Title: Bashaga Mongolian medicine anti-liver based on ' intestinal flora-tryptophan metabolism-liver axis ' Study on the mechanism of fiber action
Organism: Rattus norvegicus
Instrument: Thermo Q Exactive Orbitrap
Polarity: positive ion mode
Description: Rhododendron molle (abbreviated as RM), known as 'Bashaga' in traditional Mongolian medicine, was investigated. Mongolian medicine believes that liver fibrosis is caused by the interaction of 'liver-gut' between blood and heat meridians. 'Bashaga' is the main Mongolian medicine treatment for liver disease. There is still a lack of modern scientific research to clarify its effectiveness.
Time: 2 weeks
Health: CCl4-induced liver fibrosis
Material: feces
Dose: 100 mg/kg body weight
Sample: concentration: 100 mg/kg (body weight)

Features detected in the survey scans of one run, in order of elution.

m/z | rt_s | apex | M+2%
427.3199 | 695 | 4.0e5 | -
688.5499 | 695 | 3.7e5 | -
528.3672 | 695 | 3.6e5 | -
413.3047 | 695 | 3.2e5 | -
463.3418 | 695 | 3.0e5 | -
498.3271 | 695 | 2.7e5 | -
182.0223 | 695 | 2.5e5 | -
200.2187 | 695 | 2.1e5 | -
496.4204 | 697 | 1.8e6 | -
457.3496 | 697 | 9.4e5 | -
130.1539 | 697 | 7.1e5 | -
174.1277 | 697 | 2.2e5 | -
311.1849 | 697 | 2.0e5 | -
311.2576 | 697 | 1.8e5 | -
177.1637 | 699 | 1.6e6 | -
452.3943 | 699 | 1.0e6 | -
229.1948 | 699 | 8.9e5 | -
645.4686 | 699 | 6.3e5 | -
247.2055 | 699 | 5.7e5 | -
413.3236 | 699 | 5.7e5 | -
163.1480 | 699 | 5.6e5 | -
109.1016 | 699 | 5.3e5 | -
599.4641 | 699 | 4.9e5 | -
369.2972 | 699 | 4.8e5 | -
347.3155 | 699 | 4.0e5 | -
119.0858 | 699 | 3.4e5 | -
261.2212 | 699 | 3.2e5 | -
121.1014 | 699 | 3.0e5 | -
243.2107 | 699 | 2.8e5 | -
417.3358 | 699 | 2.6e5 | -
393.2852 | 699 | 1.8e5 | -
189.1637 | 702 | 2.3e6 | -
613.4432 | 702 | 2.2e6 | -
193.1587 | 702 | 1.5e6 | -
203.1794 | 702 | 1.4e6 | -
629.4169 | 702 | 1.2e6 | -
315.2679 | 702 | 1.1e6 | -
431.3517 | 702 | 9.8e5 | -
191.1793 | 702 | 9.1e5 | -
400.3782 | 702 | 9.1e5 | -
175.1481 | 702 | 8.8e5 | -
215.1792 | 702 | 8.0e5 | -
233.1897 | 702 | 7.8e5 | -
133.1013 | 702 | 7.2e5 | -
257.2263 | 702 | 6.7e5 | -
205.1950 | 702 | 6.4e5 | -
245.2257 | 702 | 5.6e5 | -
231.2107 | 702 | 5.5e5 | -
201.1636 | 702 | 4.4e5 | -
161.1324 | 702 | 4.4e5 | -
631.4538 | 702 | 4.2e5 | -
613.4788 | 702 | 3.8e5 | -
510.3577 | 702 | 3.4e5 | -
597.4483 | 702 | 3.3e5 | -
147.1168 | 702 | 3.3e5 | -
570.4208 | 702 | 2.9e5 | -
643.4538 | 702 | 2.9e5 | -
635.4843 | 702 | 2.7e5 | -
425.3036 | 702 | 2.7e5 | -
417.2440 | 702 | 1.9e5 | -
165.0910 | 704 | 1.1e6 | -
395.2201 | 704 | 5.3e5 | -
387.1987 | 704 | 3.1e5 | -
685.4999 | 704 | 3.0e5 | -
507.2310 | 704 | 3.0e5 | -
399.2123 | 704 | 2.4e5 | -
457.2543 | 704 | 2.3e5 | -
228.1960 | 704 | 1.7e5 | -
411.3255 | 706 | 3.0e5 | -
513.3376 | 706 | 2.3e5 | -
291.2317 | 706 | 2.1e5 | -
648.4888 | 706 | 1.9e5 | -
369.2606 | 706 | 1.8e5 | -
514.3219 | 706 | 1.7e5 | -
362.3051 | 708 | 2.3e6 | -
354.3362 | 708 | 8.1e5 | -
112.5199 | 708 | 3.4e5 | -
380.3002 | 708 | 3.0e5 | -
382.2431 | 708 | 2.9e5 | -
295.2265 | 708 | 2.6e5 | -
296.1493 | 708 | 2.1e5 | -
274.2373 | 708 | 1.7e5 | -
421.3673 | 710 | 2.0e6 | -
199.1804 | 710 | 3.6e5 | -
820.5980 | 710 | 3.4e5 | -
270.3002 | 710 | 2.1e5 | -
779.3650 | 710 | 1.7e5 | -
384.3468 | 712 | 1.2e6 | -
425.3776 | 712 | 8.8e5 | -
443.3881 | 712 | 3.7e5 | -
485.2490 | 712 | 2.9e5 | -
587.4661 | 712 | 2.8e5 | -
620.5242 | 712 | 2.0e5 | -
360.8566 | 712 | 1.7e5 | -
631.4899 | 714 | 1.2e6 | -
559.5167 | 714 | 1.2e6 | -
380.2088 | 714 | 8.0e5 | -
422.3600 | 714 | 7.8e5 | -
130.1541 | 714 | 7.5e5 | -
639.5160 | 714 | 6.5e5 | -
419.3515 | 714 | 6.3e5 | -
371.2400 | 714 | 5.9e5 | -
445.2769 | 714 | 3.9e5 | -
658.3998 | 714 | 3.9e5 | -
471.2988 | 714 | 3.8e5 | -
628.4625 | 714 | 2.9e5 | -
517.3705 | 714 | 2.7e5 | -
695.4832 | 714 | 2.6e5 | -
689.4943 | 714 | 2.6e5 | -
623.4636 | 714 | 2.6e5 | -
385.2557 | 714 | 2.5e5 | -
447.3835 | 714 | 2.2e5 | -
426.2329 | 714 | 2.2e5 | -
625.4426 | 714 | 1.8e5 | -
245.1898 | 717 | 2.0e6 | -
453.3336 | 717 | 1.7e6 | -
479.3491 | 717 | 1.4e6 | -
452.3619 | 717 | 1.3e6 | -
645.4114 | 717 | 1.2e6 | -
313.2522 | 717 | 1.1e6 | -
591.4591 | 717 | 1.0e6 | -
219.1741 | 717 | 1.0e6 | -
607.4907 | 717 | 9.8e5 | -
391.3352 | 717 | 9.5e5 | -
429.3366 | 717 | 6.5e5 | -
469.3283 | 717 | 6.2e5 | -
175.1482 | 717 | 5.4e5 | -
110.5221 | 717 | 5.3e5 | -
395.3305 | 717 | 4.7e5 | -
587.4088 | 717 | 3.8e5 | -
455.3135 | 717 | 3.6e5 | -
567.4973 | 717 | 3.2e5 | -
149.1325 | 717 | 3.2e5 | -
599.4112 | 717 | 2.8e5 | -
673.5010 | 717 | 2.6e5 | -
659.4840 | 717 | 2.6e5 | -
598.4511 | 717 | 2.0e5 | -
643.4897 | 719 | 1.8e6 | -
439.3569 | 719 | 8.9e5 | -
647.4851 | 719 | 6.4e5 | -
553.3891 | 719 | 5.9e5 | -
624.4613 | 719 | 5.6e5 | -
427.3186 | 719 | 3.9e5 | -
537.5351 | 719 | 3.9e5 | -
197.0811 | 719 | 3.6e5 | -
398.3511 | 719 | 3.5e5 | -
644.4210 | 719 | 3.0e5 | -
543.2908 | 719 | 2.6e5 | -
429.4034 | 719 | 2.5e5 | -
358.2950 | 719 | 1.9e5 | -
483.3441 | 721 | 2.0e6 | -
611.4639 | 721 | 1.6e6 | -
413.3773 | 721 | 6.8e5 | -
526.5189 | 721 | 5.8e5 | -
589.4817 | 721 | 4.8e5 | -
462.4626 | 721 | 4.4e5 | -
573.4117 | 721 | 3.7e5 | -
606.5085 | 721 | 3.4e5 | -
457.3303 | 721 | 3.3e5 | -
590.4768 | 721 | 2.4e5 | -
473.3082 | 721 | 2.0e5 | -
644.4570 | 721 | 2.0e5 | -
721.3248 | 721 | 1.6e5 | -
341.2656 | 721 | 1.6e5 | -
293.2471 | 723 | 1.0e6 | -
535.2699 | 723 | 5.8e5 | -
627.4598 | 723 | 4.3e5 | -
451.3182 | 723 | 4.1e5 | -
571.4712 | 723 | 3.6e5 | -
382.2042 | 723 | 2.9e5 | -
409.3097 | 723 | 2.6e5 | -
777.5742 | 723 | 2.5e5 | -
721.5749 | 723 | 2.3e5 | -
462.2094 | 723 | 2.1e5 | -
592.5264 | 723 | 2.1e5 | -
421.1944 | 723 | 2.1e5 | -
848.6282 | 723 | 1.9e5 | -
513.4186 | 723 | 1.7e5 | -
603.4973 | 725 | 9.9e5 | -
455.3491 | 725 | 8.9e5 | -
415.3568 | 725 | 7.7e5 | -
201.2353 | 725 | 6.8e5 | -
638.5342 | 725 | 5.9e5 | -
718.5820 | 725 | 5.1e5 | -
632.4937 | 725 | 4.9e5 | -
679.5466 | 725 | 4.5e5 | -
595.4331 | 725 | 4.0e5 | -
552.4045 | 725 | 3.9e5 | -
740.5632 | 725 | 3.4e5 | -
624.5185 | 725 | 2.6e5 | -
291.2316 | 725 | 2.5e5 | -
570.5448 | 725 | 2.4e5 | -
407.3665 | 725 | 2.1e5 | -
658.4715 | 725 | 1.9e5 | -
302.2324 | 725 | 1.8e5 | -
520.2515 | 725 | 1.7e5 | -
409.3825 | 725 | 1.7e5 | -
284.2945 | 727 | 1.8e6 | -
441.3724 | 727 | 1.5e6 | -
633.5059 | 727 | 4.2e5 | -
467.3495 | 727 | 3.4e5 | -
661.4993 | 727 | 1.7e5 | -
482.3365 | 729 | 2.2e6 | -
279.2317 | 729 | 1.7e6 | -
577.4823 | 729 | 5.7e5 | -
499.3393 | 729 | 4.3e5 | -
297.2419 | 729 | 3.5e5 | -
261.2212 | 729 | 3.4e5 | -
263.2367 | 729 | 2.7e5 | -
299.2579 | 729 | 2.3e5 | -
639.4577 | 729 | 2.0e5 | -
132.0352 | 732 | 5.0e5 | -
811.8402 | 732 | 3.0e5 | -
594.4804 | 732 | 2.7e5 | -
369.3513 | 732 | 2.4e5 | -
716.4411 | 732 | 2.1e5 | -
345.2032 | 732 | 1.7e5 | -
443.3516 | 734 | 1.3e6 | -
723.5367 | 734 | 4.6e5 | -
257.1146 | 734 | 2.5e5 | -
173.0855 | 734 | 1.7e5 | -
147.9310 | 734 | 1.6e5 | -
256.2634 | 736 | 8.9e5 | -
200.2184 | 736 | 3.5e5 | -
537.2831 | 736 | 2.7e5 | -
365.1980 | 736 | 2.5e5 | -
637.4408 | 736 | 2.0e5 | -
411.3617 | 738 | 2.0e6 | -
393.3511 | 738 | 5.9e5 | -
593.4768 | 738 | 5.8e5 | -
443.2950 | 738 | 4.5e5 | -
545.3231 | 738 | 4.3e5 | -
217.1951 | 738 | 3.7e5 | -
640.4578 | 738 | 2.5e5 | -
374.2243 | 738 | 2.2e5 | -
103.9558 | 738 | 2.0e5 | -
443.8070 | 738 | 1.7e5 | -
397.3826 | 740 | 5.2e5 | -
619.4897 | 740 | 4.3e5 | -
469.3289 | 740 | 4.0e5 | -
471.3443 | 740 | 3.5e5 | -
701.4803 | 740 | 2.9e5 | -
582.5449 | 740 | 2.1e5 | -
355.2454 | 740 | 1.6e5 | -
673.5001 | 740 | 1.6e5 | -
604.5269 | 742 | 4.6e5 | -
812.0897 | 742 | 2.9e5 | -
665.5306 | 742 | 2.2e5 | -
427.3568 | 745 | 1.9e6 | -
189.1637 | 745 | 3.7e5 | -
413.3777 | 745 | 3.2e5 | -
149.1325 | 745 | 2.7e5 | -
200.1632 | 745 | 1.9e5 | -
627.4917 | 745 | 1.8e5 | -
659.4851 | 745 | 1.8e5 | -
454.3408 | 747 | 7.3e5 | -
177.1637 | 747 | 4.6e5 | -
514.4832 | 747 | 3.5e5 | -
325.2888 | 747 | 3.3e5 | -
135.1168 | 747 | 2.5e5 | -
191.1792 | 747 | 2.0e5 | -
273.2573 | 747 | 1.9e5 | -
445.2402 | 747 | 1.8e5 | -
399.3255 | 749 | 1.6e6 | -
432.3596 | 749 | 8.9e5 | -
383.3669 | 749 | 6.7e5 | -
431.3520 | 749 | 5.9e5 | -
110.5220 | 749 | 4.9e5 | -
371.3668 | 749 | 3.9e5 | -
709.5204 | 749 | 2.4e5 | -
496.4203 | 749 | 2.0e5 | -
173.2093 | 749 | 1.9e5 | -
163.1481 | 749 | 1.9e5 | -
425.3411 | 751 | 1.3e6 | -
401.3412 | 751 | 1.3e6 | -
423.3231 | 751 | 1.2e6 | -
411.3621 | 751 | 1.2e6 | -
411.3254 | 751 | 1.1e6 | -
538.3883 | 751 | 6.5e5 | -
112.5199 | 751 | 6.5e5 | -
114.0169 | 751 | 4.5e5 | -
383.3306 | 751 | 3.8e5 | -
855.1195 | 751 | 3.0e5 | -
407.3316 | 751 | 2.8e5 | -
603.3641 | 751 | 2.2e5 | -
512.3790 | 751 | 1.9e5 | -
130.1551 | 753 | 8.3e5 | -
856.3584 | 753 | 2.7e5 | -
620.5238 | 753 | 2.7e5 | -
421.1942 | 753 | 1.6e5 | -
435.3442 | 755 | 3.5e5 | -
429.3360 | 755 | 3.0e5 | -
122.0714 | 755 | 1.8e5 | -
298.3101 | 757 | 2.2e6 | -
360.3257 | 757 | 1.2e6 | -
640.4573 | 757 | 3.4e5 | -
200.2584 | 757 | 3.0e5 | -
606.4242 | 757 | 2.3e5 | -
345.9089 | 757 | 1.9e5 | -
447.2865 | 760 | 1.5e6 | -
425.3043 | 760 | 9.7e5 | -
646.4147 | 760 | 4.1e5 | -
142.9833 | 760 | 2.8e5 | -
185.9888 | 760 | 2.4e5 | -
481.3650 | 762 | 8.0e5 | -
647.4860 | 762 | 3.7e5 | -
343.2211 | 762 | 3.4e5 | -
626.4827 | 762 | 3.3e5 | -
649.4759 | 762 | 1.9e5 | -
260.2218 | 762 | 1.8e5 | -
397.3097 | 762 | 1.6e5 | -
628.1937 | 764 | 1.1e6 | -
467.3496 | 764 | 4.3e5 | -
576.4974 | 764 | 1.7e5 | -
409.3461 | 766 | 7.5e5 | -
132.0352 | 766 | 6.4e5 | -
109.0227 | 766 | 4.2e5 | -
528.4978 | 766 | 3.9e5 | -
600.4150 | 766 | 3.0e5 | -
398.3493 | 766 | 1.8e5 | -
175.1482 | 768 | 3.0e5 | -
367.3355 | 768 | 2.8e5 | -
827.3366 | 768 | 1.8e5 | -
352.2842 | 770 | 1.2e6 | -
295.2629 | 770 | 7.5e5 | -
263.2368 | 770 | 4.4e5 | -
244.9975 | 770 | 3.1e5 | -
449.3385 | 770 | 2.7e5 | -
123.1170 | 773 | 3.6e5 | -
414.3447 | 773 | 3.3e5 | -
